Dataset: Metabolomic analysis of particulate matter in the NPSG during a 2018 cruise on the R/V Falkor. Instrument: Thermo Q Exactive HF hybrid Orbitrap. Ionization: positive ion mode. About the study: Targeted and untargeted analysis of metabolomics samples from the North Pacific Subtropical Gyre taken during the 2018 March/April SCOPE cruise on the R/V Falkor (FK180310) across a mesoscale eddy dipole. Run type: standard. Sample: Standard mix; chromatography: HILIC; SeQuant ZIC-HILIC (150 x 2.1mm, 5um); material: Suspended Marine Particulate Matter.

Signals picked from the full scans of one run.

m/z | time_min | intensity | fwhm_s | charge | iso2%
395.951 | 14.05 | 1.1e5 | 13 | - | -
251.985 | 14.05 | 9.9e4 | 33 | - | -
241.004 | 14.05 | 9.7e4 | 27 | - | -
294.938 | 14.05 | 8.6e4 | 16 | - | -
581.864 | 14.05 | 7.6e4 | 22 | - | -
223.023 | 14.05 | 7.2e4 | 29 | - | -
657.830 | 14.05 | 6.7e4 | 16 | - | -
180.982 | 14.05 | 5.4e4 | 13 | - | -
135.032 | 14.05 | 5.3e4 | 10 | - | -
302.014 | 14.05 | 4.9e4 | 14 | - | -
255.159 | 14.05 | 4.8e4 | 23 | - | -
285.169 | 14.05 | 4.6e4 | 8 | - | -
255.123 | 14.05 | 4.2e4 | 61 | - | -
111.039 | 14.07 | 1.6e5 | 27 | - | -
655.832 | 14.07 | 9.6e4 | 18 | - | -
387.932 | 14.07 | 8.5e4 | 19 | - | -
261.005 | 14.07 | 7.6e4 | 22 | - | -
220.970 | 14.07 | 7.2e4 | 29 | - | -
626.889 | 14.07 | 6.7e4 | 13 | - | -
625.840 | 14.07 | 6.3e4 | 10 | - | -
213.149 | 14.07 | 5.8e4 | 41 | - | -
707.797 | 14.07 | 5.5e4 | 15 | - | -
256.263 | 14.07 | 5.1e4 | 66 | - | -
281.920 | 14.10 | 1.3e5 | 27 | - | -
205.994 | 14.10 | 9.1e4 | 25 | - | -
400.912 | 14.10 | 8.5e4 | 25 | - | -
247.019 | 14.10 | 5.8e4 | 14 | - | -
105.070 | 14.10 | 5.1e4 | 98 | - | -
151.123 | 14.10 | 4.9e4 | 11 | - | -
355.887 | 14.10 | 4.8e4 | 17 | - | -
287.002 | 14.10 | 4.3e4 | 11 | - | -
423.899 | 14.11 | 1.5e5 | 17 | - | -
206.991 | 14.11 | 9.4e4 | 23 | - | -
163.968 | 14.11 | 8.2e4 | 28 | - | -
341.945 | 14.11 | 7.7e4 | 26 | - | -
353.997 | 14.11 | 5.8e4 | 18 | - | -
223.012 | 14.11 | 5.4e4 | 25 | - | -
322.946 | 14.13 | 1.7e5 | 23 | - | -
504.871 | 14.13 | 6.0e4 | 29 | - | -
181.086 | 14.13 | 5.9e4 | 22 | - | -
158.154 | 14.13 | 4.5e4 | 26 | - | -
349.968 | 14.14 | 2.1e5 | 33 | - | -
365.957 | 14.14 | 1.8e5 | 23 | - | -
262.985 | 14.14 | 1.0e5 | 32 | - | -
74.531 | 14.14 | 6.3e4 | 18 | - | -
185.117 | 14.14 | 6.1e4 | 29 | - | -
140.082 | 14.14 | 5.8e4 | 66 | - | -
267.159 | 14.14 | 5.6e4 | 23 | - | -
115.060 | 14.14 | 5.3e4 | 31 | - | -
312.971 | 14.14 | 5.0e4 | 5 | - | -
327.993 | 14.16 | 2.2e5 | 33 | - | -
213.099 | 14.16 | 1.2e5 | 25 | - | -
105.954 | 14.16 | 7.6e4 | 398 | - | -
323.935 | 14.16 | 6.0e4 | 22 | - | -
403.940 | 14.16 | 5.7e4 | 34 | - | -
266.006 | 14.16 | 5.0e4 | 15 | - | -
388.928 | 14.16 | 4.9e4 | 20 | - | -
237.149 | 14.16 | 4.6e4 | 17 | - | -
405.988 | 14.16 | 4.5e4 | 5 | - | -
135.081 | 14.16 | 4.1e4 | 27 | - | -
102.055 | 14.19 | 4.1e4 | 18 | - | -
470.902 | 14.20 | 6.9e4 | 26 | - | -
99.532 | 14.20 | 4.7e4 | 20 | - | -
169.122 | 14.20 | 4.6e4 | 12 | - | -
225.980 | 14.22 | 6.8e4 | 28 | - | -
328.995 | 14.22 | 6.5e4 | 33 | - | -
169.050 | 14.22 | 5.7e4 | 36 | - | -
152.128 | 14.22 | 5.4e4 | 39 | - | -
219.978 | 14.22 | 5.2e4 | 21 | - | -
105.070 | 14.22 | 4.8e4 | 6 | - | -
364.945 | 14.22 | 4.7e4 | 15 | - | -
301.978 | 14.22 | 4.5e4 | 15 | - | -
307.083 | 14.26 | 8.5e4 | 18 | - | -
226.976 | 14.26 | 8.3e4 | 34 | - | -
201.963 | 14.26 | 5.9e4 | 18 | - | -
614.161 | 14.26 | 5.3e4 | 24 | - | -
260.149 | 14.26 | 5.1e4 | 245 | - | -
288.180 | 14.26 | 4.2e4 | 23 | - | -
244.975 | 14.28 | 2.3e5 | 34 | - | -
127.075 | 14.28 | 8.2e4 | 21 | - | -
287.968 | 14.28 | 5.4e4 | 23 | - | -
154.086 | 14.28 | 5.3e4 | 159 | - | -
260.952 | 14.28 | 5.2e4 | 18 | - | -
351.966 | 14.28 | 4.9e4 | 14 | - | -
201.951 | 14.28 | 4.1e4 | 21 | - | -
613.160 | 14.31 | 1.5e5 | 19 | - | -
151.075 | 14.31 | 4.4e4 | 11 | - | -
258.955 | 14.32 | 2.1e5 | 35 | - | -
286.967 | 14.32 | 1.7e5 | 33 | - | -
123.092 | 14.32 | 4.9e4 | 16 | - | -
342.995 | 14.32 | 4.6e4 | 16 | - | -
218.139 | 14.32 | 4.2e4 | 7 | - | -
297.057 | 14.34 | 8.6e4 | 28 | - | -
256.030 | 14.34 | 7.2e4 | 28 | - | -
244.154 | 14.34 | 4.2e4 | 17 | - | -
306.975 | 14.35 | 9.2e4 | 34 | - | -
450.948 | 14.35 | 6.6e4 | 31 | - | -
474.965 | 14.35 | 6.3e4 | 19 | - | -
241.943 | 14.35 | 6.1e4 | 20 | - | -
288.964 | 14.35 | 5.9e4 | 33 | - | -
429.974 | 14.35 | 4.5e4 | 18 | - | -
357.972 | 14.37 | 4.6e4 | 23 | - | -
469.905 | 14.39 | 5.7e4 | 22 | - | -
432.937 | 14.39 | 4.6e4 | 24 | - | -
343.992 | 14.42 | 5.4e4 | 23 | - | -
73.077 | 14.43 | 4.1e4 | 41 | - | -
150.091 | 14.43 | 4.1e4 | 52 | - | -
282.970 | 14.45 | 8.7e4 | 24 | - | -
473.963 | 14.46 | 1.1e5 | 25 | - | -
165.114 | 14.46 | 6.1e4 | 119 | - | -
225.038 | 14.46 | 5.0e4 | 25 | - | -
341.994 | 14.48 | 9.5e4 | 23 | - | -
142.048 | 14.48 | 5.9e4 | 147 | - | -
117.091 | 14.49 | 4.6e4 | 14 | - | -
127.075 | 14.54 | 5.4e4 | 9 | - | -
151.123 | 14.55 | 4.4e4 | 34 | - | -
277.199 | 14.57 | 4.4e4 | 8 | - | -
183.036 | 14.58 | 7.5e4 | 25 | - | -
273.002 | 14.63 | 9.9e4 | 11 | - | -
237.149 | 14.63 | 4.3e4 | 18 | - | -
87.092 | 14.64 | 1.8e5 | 127 | - | -
199.992 | 14.64 | 4.3e4 | 12 | - | -
142.002 | 14.66 | 2.8e5 | 430 | - | -
123.092 | 14.67 | 4.7e4 | 181 | - | -
227.300 | 14.67 | 4.3e4 | 8 | - | -
394.007 | 14.69 | 6.0e4 | 40 | - | -
254.999 | 14.69 | 4.8e4 | 38 | - | -
255.159 | 14.69 | 4.6e4 | 72 | - | -
309.041 | 14.70 | 8.2e4 | 84 | - | -
103.087 | 14.70 | 6.4e4 | 118 | - | -
170.089 | 14.70 | 4.9e4 | 9 | - | -
264.144 | 14.70 | 4.3e4 | 128 | - | -
137.984 | 14.70 | 4.3e4 | 19 | - | -
127.075 | 14.72 | 7.8e4 | 17 | - | -
370.991 | 14.73 | 5.9e4 | 42 | - | -
195.025 | 14.75 | 2.1e5 | 17 | - | -
172.133 | 14.75 | 4.3e4 | 14 | - | -
183.032 | 14.76 | 8.8e4 | 183 | - | -
454.961 | 14.76 | 6.8e4 | 307 | - | -
500.949 | 14.76 | 6.1e4 | 93 | - | -
396.037 | 14.76 | 4.1e4 | 70 | - | -
253.015 | 14.78 | 8.7e4 | 27 | - | -
438.998 | 14.78 | 7.1e4 | 182 | - | -
152.128 | 14.78 | 4.8e4 | 18 | - | -
89.060 | 14.78 | 4.5e4 | 42 | - | -
167.061 | 14.78 | 4.3e4 | 76 | - | -
123.394 | 14.81 | 5.3e4 | 49 | - | -
227.024 | 14.81 | 4.2e4 | 32 | - | -
280.002 | 14.82 | 4.3e4 | 23 | - | -
437.997 | 14.85 | 1.5e5 | 227 | - | -
310.988 | 14.85 | 5.7e4 | 167 | - | -
380.228 | 14.85 | 5.7e4 | 97 | - | -
227.298 | 14.85 | 5.2e4 | 73 | - | -
280.999 | 14.85 | 4.5e4 | 24 | - | -
167.154 | 14.85 | 4.2e4 | 37 | - | -
192.954 | 14.85 | 4.1e4 | 11 | - | -
184.029 | 14.87 | 2.4e5 | 355 | - | -
233.149 | 14.87 | 1.5e5 | 17 | - | -
144.138 | 14.87 | 8.1e4 | 18 | - | -
329.964 | 14.87 | 7.4e4 | 194 | - | -
183.994 | 14.87 | 5.1e4 | 248 | - | -
327.001 | 14.87 | 5.0e4 | 38 | - | -
169.122 | 14.87 | 4.8e4 | 91 | - | -
197.154 | 14.87 | 4.4e4 | 38 | - | -
195.974 | 14.87 | 4.4e4 | 48 | - | -
315.999 | 14.88 | 6.8e4 | 59 | - | -
143.067 | 14.88 | 6.5e4 | 142 | - | -
190.157 | 14.90 | 1.2e5 | 20 | - | -
270.166 | 14.90 | 6.0e4 | 15 | - | -
320.207 | 14.90 | 4.9e4 | 90 | - | -
183.036 | 14.91 | 7.7e4 | 21 | - | -
140.082 | 14.91 | 5.9e4 | 23 | - | -
232.154 | 14.91 | 4.5e4 | 61 | - | -
84.081 | 14.93 | 2.5e5 | 18 | - | -
185.026 | 14.93 | 1.5e5 | 365 | - | -
127.075 | 14.93 | 6.9e4 | 5 | - | -
191.164 | 14.93 | 5.9e4 | 21 | - | -
220.647 | 14.94 | 5.6e4 | 22 | - | -
324.202 | 14.97 | 5.0e4 | 112 | - | -
253.143 | 14.97 | 5.0e4 | 82 | - | -
172.133 | 14.97 | 4.7e4 | 17 | - | -
104.082 | 15.00 | 7.8e4 | 59 | - | -
99.532 | 15.00 | 4.6e4 | 77 | - | -
397.972 | 15.02 | 1.0e5 | 109 | - | -
411.989 | 15.02 | 7.5e4 | 59 | - | -
187.097 | 15.02 | 4.8e4 | 126 | - | -
496.917 | 15.02 | 4.3e4 | 32 | - | -
271.008 | 15.03 | 2.0e5 | 370 | - | -
414.981 | 15.05 | 1.4e5 | 159 | - | -
179.054 | 15.05 | 7.2e4 | 48 | - | -
306.191 | 15.05 | 5.3e4 | 89 | - | -
105.070 | 15.05 | 4.7e4 | 224 | - | -
225.038 | 15.05 | 4.6e4 | 50 | - | -
267.976 | 15.05 | 4.5e4 | 62 | - | -
398.968 | 15.06 | 8.4e4 | 187 | - | -
542.940 | 15.06 | 7.0e4 | 83 | - | -
350.017 | 15.06 | 6.3e4 | 99 | - | -
127.075 | 15.08 | 9.1e4 | 11 | - | -
140.082 | 15.08 | 5.9e4 | 17 | - | -
322.186 | 15.08 | 5.7e4 | 118 | - | -
